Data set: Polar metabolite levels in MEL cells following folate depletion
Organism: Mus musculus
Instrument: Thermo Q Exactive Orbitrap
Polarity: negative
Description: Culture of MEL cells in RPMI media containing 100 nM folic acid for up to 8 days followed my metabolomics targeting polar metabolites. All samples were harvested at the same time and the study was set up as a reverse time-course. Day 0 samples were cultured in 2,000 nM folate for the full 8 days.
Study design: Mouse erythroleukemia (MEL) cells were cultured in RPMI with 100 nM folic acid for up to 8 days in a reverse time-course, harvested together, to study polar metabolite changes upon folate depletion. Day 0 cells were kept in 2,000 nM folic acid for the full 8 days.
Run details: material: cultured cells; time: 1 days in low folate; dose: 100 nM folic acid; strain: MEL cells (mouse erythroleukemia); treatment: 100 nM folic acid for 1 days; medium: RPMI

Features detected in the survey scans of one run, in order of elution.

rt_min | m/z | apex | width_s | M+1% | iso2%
11.06 | 274.141 | 7.9e4 | 11 | - | -
11.06 | 723.917 | 7.7e4 | 11 | - | -
11.06 | 408.497 | 7.3e4 | 11 | - | -
11.06 | 383.027 | 7.1e4 | 11 | - | -
11.06 | 505.929 | 6.9e4 | 14 | - | -
11.06 | 282.463 | 6.8e4 | 11 | - | -
11.06 | 506.061 | 6.1e4 | 11 | - | -
11.06 | 156.067 | 5.8e4 | 11 | - | -
11.06 | 509.998 | 5.3e4 | 11 | - | -
11.06 | 146.025 | 3.5e4 | 9 | - | -
11.08 | 515.234 | 2.8e4 | 14 | - | -
11.10 | 535.948 | 4.8e5 | 11 | 39 | -
11.10 | 561.948 | 4.5e5 | 16 | 17 | -
11.10 | 545.969 | 4.3e5 | 16 | 26 | 14
11.10 | 558.914 | 3.6e5 | 14 | - | -
11.10 | 781.464 | 3.6e5 | 11 | 56 | -
11.10 | 392.905 | 3.4e5 | 11 | - | -
11.10 | 770.478 | 3.4e5 | 11 | 60 | -
11.10 | 158.926 | 3.3e5 | 14 | - | -
11.10 | 565.962 | 3.3e5 | 14 | 28 | -
11.10 | 152.928 | 2.7e5 | 32 | - | -
11.10 | 525.465 | 2.7e5 | 11 | 39 | -
11.10 | 603.967 | 2.4e5 | 16 | - | -
11.10 | 264.977 | 2.3e5 | 14 | - | -
11.10 | 312.464 | 2.1e5 | 14 | - | -
11.10 | 576.949 | 2.0e5 | 11 | 43 | -
11.10 | 203.068 | 1.8e5 | 18 | - | -
11.10 | 476.991 | 1.6e5 | 11 | 38 | -
11.10 | 563.937 | 1.4e5 | 14 | - | -
11.10 | 566.464 | 1.1e5 | 11 | 85 | -
11.10 | 565.918 | 9.8e4 | 16 | - | -
11.10 | 584.939 | 9.7e4 | 14 | - | -
11.10 | 260.861 | 9.3e4 | 11 | - | -
11.10 | 538.950 | 8.8e4 | 9 | - | -
11.10 | 145.051 | 7.6e4 | 123 | - | -
11.10 | 370.935 | 7.2e4 | 11 | - | -
11.10 | 171.103 | 6.5e4 | 41 | - | -
11.10 | 447.992 | 4.8e4 | 14 | - | -
11.10 | 570.965 | 4.2e4 | 9 | - | -
11.11 | 505.688 | 6.4e4 | 13 | - | -
11.11 | 506.300 | 5.0e4 | 15 | - | -
11.13 | 528.460 | 5.6e5 | 11 | 22 | -
11.13 | 535.038 | 4.8e5 | 14 | - | -
11.13 | 278.952 | 3.4e5 | 11 | - | -
11.13 | 311.470 | 2.1e5 | 9 | - | -
11.13 | 281.464 | 1.9e5 | 16 | - | -
11.13 | 271.966 | 1.8e5 | 11 | - | -
11.13 | 583.917 | 1.6e5 | 11 | - | -
11.13 | 126.500 | 1.2e5 | 14 | - | -
11.13 | 293.487 | 1.2e5 | 14 | - | -
11.13 | 792.050 | 1.1e5 | 9 | - | -
11.13 | 497.056 | 1.0e5 | 23 | - | -
11.13 | 463.971 | 1.0e5 | 11 | - | -
11.13 | 583.967 | 9.9e4 | 11 | - | -
11.13 | 933.023 | 9.2e4 | 9 | - | -
11.13 | 417.023 | 8.8e4 | 9 | - | -
11.13 | 284.979 | 8.2e4 | 11 | - | -
11.13 | 647.921 | 7.5e4 | 18 | - | -
11.13 | 272.481 | 6.9e4 | 9 | - | -
11.13 | 501.218 | 6.4e4 | 13 | - | -
11.13 | 168.082 | 5.9e4 | 430 | - | -
11.13 | 336.328 | 5.6e4 | 60 | - | -
11.13 | 793.450 | 5.3e4 | 9 | - | -
11.13 | 511.303 | 4.5e4 | 9 | - | -
11.13 | 500.756 | 3.6e4 | 11 | - | -
11.15 | 505.950 | 3.8e5 | 15 | - | -
11.15 | 505.958 | 2.6e5 | 11 | - | -
11.15 | 505.939 | 1.4e5 | 14 | - | -
11.17 | 546.504 | 2.8e5 | 14 | 48 | -
11.17 | 217.036 | 2.0e5 | 14 | - | -
11.17 | 252.993 | 1.9e5 | 14 | - | -
11.17 | 172.002 | 9.5e4 | 28 | - | -
11.17 | 290.968 | 9.0e4 | 16 | - | -
11.17 | 297.154 | 7.2e4 | 11 | - | -
11.17 | 182.059 | 7.1e4 | 25 | - | -
11.17 | 448.006 | 6.3e4 | 18 | - | -
11.17 | 101.061 | 5.7e4 | 107 | - | -
11.17 | 326.189 | 4.4e4 | 9 | - | -
11.17 | 123.057 | 4.3e4 | 12 | - | -
11.19 | 506.284 | 3.6e4 | 7 | - | -
11.21 | 117.020 | 4.7e5 | 21 | - | -
11.21 | 272.000 | 2.8e5 | 16 | - | -
11.21 | 211.002 | 2.7e5 | 16 | - | -
11.21 | 439.097 | 1.8e5 | 11 | - | -
11.21 | 390.956 | 1.1e5 | 16 | - | -
11.21 | 143.108 | 1.1e5 | 270 | - | -
11.21 | 547.503 | 9.5e4 | 11 | - | -
11.21 | 80.965 | 8.0e4 | 58 | - | -
11.21 | 424.077 | 6.9e4 | 11 | - | -
11.21 | 134.988 | 6.7e4 | 14 | - | -
11.21 | 168.013 | 6.4e4 | 28 | - | -
11.21 | 419.025 | 6.2e4 | 9 | - | -
11.21 | 407.099 | 5.0e4 | 23 | - | -
11.21 | 323.030 | 4.6e4 | 14 | - | -
11.21 | 135.045 | 3.9e4 | 58 | - | -
11.23 | 519.192 | 5.4e4 | 15 | - | -
11.25 | 415.038 | 3.5e5 | 14 | 14 | -
11.25 | 587.032 | 1.5e5 | 16 | - | -
11.25 | 309.993 | 1.4e5 | 16 | - | -
11.25 | 328.938 | 8.5e4 | 16 | - | -
11.25 | 456.994 | 8.5e4 | 12 | - | -
11.25 | 304.983 | 8.4e4 | 18 | - | -
11.25 | 247.046 | 7.8e4 | 21 | - | -
11.25 | 320.048 | 7.7e4 | 18 | - | -
11.25 | 233.031 | 7.2e4 | 14 | - | -
11.25 | 533.207 | 6.9e4 | 12 | - | -
11.25 | 346.949 | 6.4e4 | 14 | - | -
11.25 | 190.012 | 6.2e4 | 18 | - | -
11.25 | 382.040 | 6.1e4 | 12 | - | -
11.25 | 338.041 | 6.0e4 | 9 | - | -
11.25 | 89.006 | 5.9e4 | 12 | - | -
11.25 | 735.986 | 5.8e4 | 9 | - | -
11.25 | 182.997 | 5.4e4 | 9 | - | -
11.25 | 244.962 | 5.2e4 | 12 | - | -
11.25 | 159.067 | 5.1e4 | 44 | - | -
11.25 | 271.105 | 4.9e4 | 9 | - | -
11.25 | 424.056 | 4.9e4 | 19 | - | -
11.25 | 317.100 | 4.8e4 | 14 | - | -
11.25 | 620.024 | 4.6e4 | 14 | - | -
11.25 | 136.962 | 4.6e4 | 33 | - | -
11.25 | 145.062 | 4.0e4 | 14 | - | -
11.29 | 407.029 | 4.9e5 | 14 | 16 | -
11.29 | 310.989 | 4.2e5 | 19 | - | -
11.29 | 309.507 | 4.0e5 | 14 | - | -
11.29 | 390.038 | 3.4e5 | 19 | - | -
11.29 | 425.040 | 2.8e5 | 14 | - | -
11.29 | 323.077 | 2.5e5 | 19 | - | -
11.29 | 349.023 | 2.5e5 | 12 | - | -
11.29 | 135.025 | 1.9e5 | 12 | - | -
11.29 | 388.967 | 1.8e5 | 26 | - | -
11.29 | 228.997 | 1.4e5 | 28 | - | -
11.29 | 125.901 | 1.1e5 | 16 | - | -
11.29 | 406.033 | 1.1e5 | 16 | - | -
11.29 | 152.987 | 1.0e5 | 21 | - | -
11.29 | 381.032 | 9.4e4 | 23 | - | -
11.29 | 389.018 | 8.1e4 | 14 | - | -
11.29 | 424.043 | 8.1e4 | 9 | - | -
11.29 | 207.026 | 8.0e4 | 9 | - | -
11.29 | 157.012 | 7.9e4 | 19 | - | -
11.29 | 134.978 | 7.5e4 | 18 | - | -
11.29 | 135.072 | 6.7e4 | 19 | - | -
11.29 | 310.009 | 5.4e4 | 12 | - | -
11.29 | 348.027 | 5.1e4 | 9 | - | -
11.29 | 166.015 | 4.9e4 | 18 | - | -
11.29 | 156.067 | 4.2e4 | 61 | - | -
11.29 | 248.974 | 3.4e4 | 16 | - | -
11.29 | 326.974 | 3.3e4 | 9 | - | -
11.33 | 393.009 | 5.4e5 | 19 | 15 | -
11.33 | 362.052 | 1.0e5 | 16 | - | -
11.33 | 387.971 | 6.0e4 | 23 | - | -
11.33 | 176.021 | 4.2e4 | 14 | - | -
11.33 | 469.012 | 3.9e4 | 9 | - | -
11.33 | 104.036 | 3.4e4 | 28 | - | -
11.36 | 365.038 | 5.5e5 | 32 | 17 | -
11.36 | 303.084 | 2.2e5 | 14 | - | -
11.36 | 175.035 | 1.1e5 | 7 | - | -
11.36 | 239.004 | 7.3e4 | 26 | - | -
11.36 | 380.017 | 4.9e4 | 12 | - | -
11.36 | 308.073 | 3.1e4 | 14 | - | -
11.36 | 147.067 | 2.9e4 | 42 | - | -
11.36 | 314.966 | 2.7e4 | 21 | - | -
11.40 | 349.055 | 5.1e5 | 21 | 11 | -
11.40 | 467.046 | 2.6e5 | 14 | - | -
11.40 | 357.001 | 1.9e5 | 16 | - | -
11.40 | 199.002 | 1.9e5 | 14 | - | -
11.40 | 428.086 | 1.0e5 | 14 | - | -
11.40 | 302.011 | 5.9e4 | 9 | - | -
11.40 | 367.067 | 5.6e4 | 9 | - | -
11.40 | 475.031 | 4.0e4 | 9 | - | -
11.40 | 347.027 | 3.2e4 | 12 | - | -
11.42 | 519.054 | 1.2e5 | 10 | - | -
11.44 | 429.089 | 5.1e5 | 14 | 12 | 11
11.44 | 347.003 | 3.4e5 | 12 | - | -
11.44 | 175.036 | 2.8e5 | 7 | - | -
11.44 | 160.963 | 1.2e5 | 14 | - | -
11.44 | 435.056 | 1.1e5 | 16 | - | -
11.44 | 365.014 | 7.7e4 | 9 | - | -
11.44 | 115.077 | 6.7e4 | 236 | - | -
11.44 | 359.004 | 6.1e4 | 14 | - | -
11.44 | 378.983 | 5.4e4 | 14 | - | -
11.44 | 281.005 | 5.3e4 | 14 | - | -
11.44 | 337.001 | 5.2e4 | 12 | - | -
11.44 | 90.028 | 4.9e4 | 49 | - | -
11.44 | 384.052 | 4.6e4 | 30 | - | -
11.44 | 107.934 | 4.5e4 | 42 | - | -
11.44 | 177.041 | 4.3e4 | 44 | - | -
11.44 | 208.986 | 3.7e4 | 16 | - | -
11.44 | 433.041 | 3.3e4 | 9 | - | -
11.44 | 138.942 | 2.7e4 | 9 | - | -
11.48 | 373.102 | 5.5e5 | 14 | 15 | -
11.48 | 331.008 | 4.6e5 | 12 | 9 | -
11.48 | 232.953 | 2.5e5 | 14 | - | -
11.48 | 328.993 | 1.8e5 | 12 | - | -
11.48 | 132.031 | 1.7e5 | 16 | - | -
11.48 | 535.086 | 1.6e5 | 14 | 34 | -
11.48 | 377.014 | 1.4e5 | 28 | - | -
11.48 | 360.106 | 1.1e5 | 16 | - | -
11.48 | 340.969 | 1.1e5 | 12 | - | -
11.48 | 445.017 | 9.3e4 | 12 | - | -
11.48 | 262.964 | 8.9e4 | 19 | - | -
11.48 | 288.960 | 8.6e4 | 12 | - | -
11.48 | 129.092 | 6.1e4 | 103 | - | -
11.48 | 186.047 | 5.8e4 | 14 | - | -
11.48 | 254.992 | 5.4e4 | 14 | - | -
11.48 | 447.064 | 5.4e4 | 12 | - | -
11.48 | 220.984 | 4.5e4 | 16 | - | -
11.48 | 134.978 | 4.2e4 | 16 | - | -
11.48 | 395.025 | 4.0e4 | 14 | - | -
11.48 | 218.031 | 3.8e4 | 26 | - | -
11.48 | 212.037 | 3.8e4 | 9 | - | -
11.48 | 304.062 | 3.6e4 | 9 | - | -
11.48 | 130.999 | 3.3e4 | 33 | - | -
11.48 | 370.981 | 3.0e4 | 9 | - | -
11.48 | 287.100 | 2.9e4 | 9 | - | -
11.52 | 402.012 | 3.6e5 | 16 | 12 | -
11.52 | 95.980 | 3.3e5 | 239 | - | -
11.52 | 361.019 | 2.7e5 | 14 | - | -
11.52 | 145.015 | 2.5e5 | 44 | - | -
11.52 | 206.968 | 9.7e4 | 14 | - | -
11.52 | 226.942 | 9.2e4 | 12 | - | -
11.52 | 233.530 | 8.6e4 | 16 | - | -
11.52 | 171.140 | 7.7e4 | 269 | - | -
11.52 | 232.925 | 7.5e4 | 58 | - | -
11.52 | 275.089 | 7.4e4 | 7 | - | -
11.52 | 170.997 | 7.1e4 | 74 | - | -
11.52 | 125.025 | 5.9e4 | 70 | - | -
11.52 | 241.012 | 5.5e4 | 14 | - | -
11.52 | 137.025 | 4.6e4 | 37 | - | -
11.52 | 151.052 | 4.3e4 | 42 | - | -
11.52 | 197.958 | 3.6e4 | 9 | - | -
11.52 | 217.036 | 3.5e4 | 16 | - | -
11.52 | 235.046 | 3.5e4 | 21 | - | -
11.52 | 123.057 | 3.3e4 | 12 | - | -
11.52 | 211.098 | 3.2e4 | 30 | - | -
11.52 | 332.030 | 3.1e4 | 9 | - | -
11.52 | 139.052 | 3.0e4 | 21 | - | -
11.52 | 188.021 | 3.0e4 | 47 | - | -
11.52 | 191.057 | 2.4e4 | 9 | - | -
11.56 | 349.043 | 1.1e5 | 56 | - | -
11.56 | 490.050 | 8.8e4 | 14 | - | -
11.56 | 386.067 | 6.3e4 | 33 | - | -
11.56 | 189.005 | 5.3e4 | 47 | - | -
11.56 | 189.041 | 4.0e4 | 9 | - | -
11.56 | 166.015 | 3.9e4 | 9 | - | -
11.56 | 118.051 | 3.5e4 | 26 | - | -
11.56 | 288.132 | 3.5e4 | 12 | - | -
11.56 | 441.181 | 3.3e4 | 26 | - | -
11.56 | 93.035 | 2.4e4 | 12 | - | -
11.60 | 289.069 | 3.0e5 | 12 | 9 | -
11.60 | 440.073 | 7.9e4 | 42 | - | -
11.60 | 271.058 | 5.6e4 | 12 | - | -
11.64 | 368.057 | 2.3e5 | 40 | - | -
11.64 | 261.073 | 1.2e5 | 12 | - | -
11.64 | 253.003 | 9.9e4 | 35 | - | -
11.64 | 136.965 | 6.5e4 | 28 | - | -
11.64 | 173.958 | 6.0e4 | 56 | - | -
11.64 | 208.986 | 4.8e4 | 26 | - | -
11.64 | 206.031 | 4.4e4 | 35 | - | -
11.64 | 487.202 | 4.0e4 | 26 | - | -
11.64 | 127.040 | 4.0e4 | 54 | - | -
11.64 | 201.136 | 3.5e4 | 16 | - | -
11.64 | 252.925 | 3.2e4 | 14 | - | -
11.64 | 309.081 | 2.9e4 | 30 | - | -
11.64 | 175.103 | 2.8e4 | 12 | - | -
11.64 | 221.155 | 2.6e4 | 21 | - | -
11.64 | 220.179 | 2.3e4 | 12 | - | -
11.68 | 431.101 | 2.1e5 | 12 | 15 | -
11.68 | 226.997 | 1.5e5 | 33 | - | -
11.68 | 175.017 | 1.1e5 | 16 | - | -
11.68 | 171.067 | 7.7e4 | 281 | - | -
11.68 | 254.016 | 7.6e4 | 30 | - | -
11.68 | 194.906 | 4.2e4 | 16 | - | -
11.68 | 250.948 | 4.1e4 | 35 | - | -
11.68 | 239.141 | 3.9e4 | 51 | - | -
11.68 | 432.085 | 3.8e4 | 12 | - | -
11.68 | 137.941 | 3.5e4 | 30 | - | -
11.68 | 185.082 | 3.4e4 | 40 | - | -
11.68 | 197.007 | 3.4e4 | 26 | - | -
11.68 | 131.072 | 3.3e4 | 23 | - | -
11.68 | 138.942 | 3.3e4 | 28 | - | -
11.68 | 146.025 | 3.0e4 | 19 | - | -
11.68 | 204.914 | 3.0e4 | 28 | - | -
11.68 | 336.900 | 2.8e4 | 12 | - | -
11.68 | 137.987 | 2.6e4 | 26 | - | -
11.68 | 224.916 | 2.6e4 | 12 | - | -
11.71 | 118.999 | 3.1e5 | 16 | - | -
11.71 | 132.868 | 9.4e4 | 33 | - | -
11.71 | 149.009 | 6.7e4 | 16 | - | -
11.71 | 369.058 | 6.3e4 | 35 | - | -
11.71 | 174.955 | 4.3e4 | 33 | - | -
11.71 | 158.945 | 4.1e4 | 19 | - | -
11.71 | 160.062 | 2.9e4 | 16 | - | -
11.71 | 364.986 | 2.8e4 | 26 | - | -
11.71 | 221.083 | 2.5e4 | 9 | - | -
11.75 | 351.058 | 4.9e5 | 28 | 14 | -
11.75 | 278.999 | 1.6e5 | 44 | - | -
11.75 | 356.977 | 1.5e5 | 33 | - | -
11.75 | 175.018 | 1.0e5 | 35 | - | -
11.75 | 300.048 | 9.7e4 | 16 | - | -
11.75 | 160.950 | 6.4e4 | 247 | - | -
11.75 | 171.103 | 6.3e4 | 54 | - | -
11.75 | 127.898 | 5.8e4 | 82 | - | -
11.75 | 144.067 | 5.7e4 | 72 | - | -
11.75 | 142.999 | 5.3e4 | 58 | - | -
11.75 | 134.865 | 5.2e4 | 33 | - | -
11.75 | 238.021 | 5.1e4 | 23 | - | -
11.75 | 338.068 | 5.1e4 | 21 | - | -
11.75 | 288.085 | 4.9e4 | 16 | - | -
11.75 | 393.050 | 4.8e4 | 40 | - | -
11.75 | 208.935 | 4.5e4 | 21 | - | -
11.75 | 294.030 | 4.5e4 | 26 | - | -
11.75 | 358.048 | 4.3e4 | 14 | - | -
11.75 | 312.173 | 3.7e4 | 21 | - | -
11.75 | 257.968 | 3.5e4 | 16 | - | -
11.75 | 114.937 | 3.3e4 | 37 | - | -
11.75 | 328.060 | 3.1e4 | 19 | - | -
11.75 | 298.915 | 2.8e4 | 14 | - | -
11.75 | 309.173 | 2.7e4 | 23 | - | -
11.75 | 156.031 | 2.7e4 | 14 | - | -
11.75 | 175.062 | 2.7e4 | 21 | - | -
11.75 | 211.035 | 2.4e4 | 9 | - | -
11.79 | 487.952 | 3.6e5 | 14 | 20 | 16
11.79 | 252.478 | 2.6e5 | 16 | - | -
11.79 | 244.471 | 1.4e5 | 14 | - | -
11.79 | 143.072 | 5.7e4 | 133 | - | -
11.79 | 501.218 | 5.2e4 | 25 | - | -
11.79 | 188.940 | 4.5e4 | 35 | - | -
11.79 | 256.978 | 4.2e4 | 14 | - | -
11.79 | 276.932 | 4.1e4 | 37 | - | -
11.79 | 138.988 | 4.0e4 | 33 | - | -
11.79 | 197.958 | 4.0e4 | 28 | - | -
11.79 | 157.051 | 4.0e4 | 60 | - | -
11.79 | 87.045 | 3.9e4 | 40 | - | -
11.79 | 326.189 | 3.8e4 | 51 | - | -
11.79 | 127.052 | 3.4e4 | 47 | - | -
11.79 | 521.941 | 3.3e4 | 9 | - | -
11.79 | 235.122 | 3.1e4 | 16 | - | -
11.79 | 342.096 | 3.0e4 | 12 | - | -
11.79 | 277.145 | 2.8e4 | 14 | - | -
11.79 | 185.112 | 2.8e4 | 14 | - | -
11.79 | 235.171 | 2.7e4 | 16 | - | -
11.79 | 86.025 | 2.6e4 | 23 | - | -
11.81 | 509.934 | 3.1e4 | 14 | 22 | -
11.83 | 390.983 | 3.6e5 | 33 | 13 | -
11.83 | 386.017 | 2.8e5 | 16 | 14 | -
11.83 | 187.025 | 1.3e5 | 19 | - | -
11.83 | 389.986 | 9.9e4 | 33 | - | -
11.83 | 143.035 | 6.9e4 | 44 | - | -
11.83 | 113.000 | 5.8e4 | 103 | - | -
11.83 | 274.058 | 5.5e4 | 9 | - | -
11.83 | 273.483 | 3.7e4 | 9 | - | -
11.83 | 93.035 | 3.1e4 | 26 | - | -
11.83 | 100.988 | 2.4e4 | 9 | - | -
11.87 | 343.008 | 4.7e5 | 12 | 12 | -
11.87 | 78.959 | 3.4e5 | 12 | - | -
11.87 | 405.074 | 1.7e5 | 14 | - | -
11.87 | 359.044 | 1.2e5 | 30 | - | -
11.87 | 252.979 | 5.6e4 | 14 | - | -
11.87 | 72.970 | 4.1e4 | 149 | - | -
11.91 | 306.571 | 5.0e5 | 12 | 22 | -
11.91 | 633.131 | 4.4e5 | 16 | 25 | 9
11.91 | 452.084 | 4.0e5 | 16 | 17 | -
11.91 | 244.953 | 3.2e5 | 14 | - | -
11.91 | 236.024 | 2.8e5 | 12 | - | -
11.91 | 306.068 | 2.4e5 | 12 | - | -
11.91 | 308.073 | 1.5e5 | 16 | - | -
11.91 | 322.931 | 1.4e5 | 14 | - | -
11.91 | 338.006 | 1.3e5 | 33 | - | -
11.91 | 359.003 | 1.2e5 | 14 | - | -
11.91 | 367.067 | 1.1e5 | 19 | - | -
11.91 | 655.112 | 8.5e4 | 14 | - | -
11.91 | 226.942 | 6.6e4 | 14 | - | -
11.91 | 306.051 | 6.0e4 | 16 | - | -
11.91 | 307.569 | 4.9e4 | 12 | - | -
11.91 | 549.549 | 4.8e4 | 12 | - | -
11.91 | 355.981 | 4.0e4 | 26 | - | -
11.91 | 170.977 | 3.9e4 | 12 | - | -
11.91 | 126.020 | 3.7e4 | 42 | - | -
11.91 | 709.125 | 3.2e4 | 12 | - | -
11.91 | 677.096 | 3.1e4 | 12 | - | -
11.91 | 282.253 | 2.7e4 | 12 | - | -
11.95 | 312.009 | 3.2e5 | 33 | - | -
11.95 | 275.089 | 1.9e5 | 14 | - | -
11.95 | 225.538 | 1.7e5 | 16 | - | -
11.95 | 617.156 | 1.7e5 | 16 | - | -
11.95 | 210.034 | 1.0e5 | 37 | - | -
11.95 | 636.134 | 7.9e4 | 12 | - | -
11.95 | 649.099 | 6.4e4 | 14 | - | -
11.95 | 174.948 | 6.1e4 | 12 | - | -
11.95 | 667.069 | 5.9e4 | 14 | - | -
11.95 | 203.057 | 5.8e4 | 33 | - | -
11.95 | 152.535 | 4.5e4 | 19 | - | -
11.95 | 671.080 | 4.4e4 | 12 | - | -
11.95 | 731.108 | 3.8e4 | 12 | - | -
11.95 | 173.046 | 3.3e4 | 12 | - | -
11.95 | 154.960 | 3.1e4 | 33 | - | -
11.95 | 242.962 | 3.1e4 | 33 | - | -
11.95 | 267.036 | 2.9e4 | 14 | - | -
11.99 | 293.535 | 2.2e5 | 16 | - | -
11.99 | 138.988 | 6.7e4 | 16 | - | -
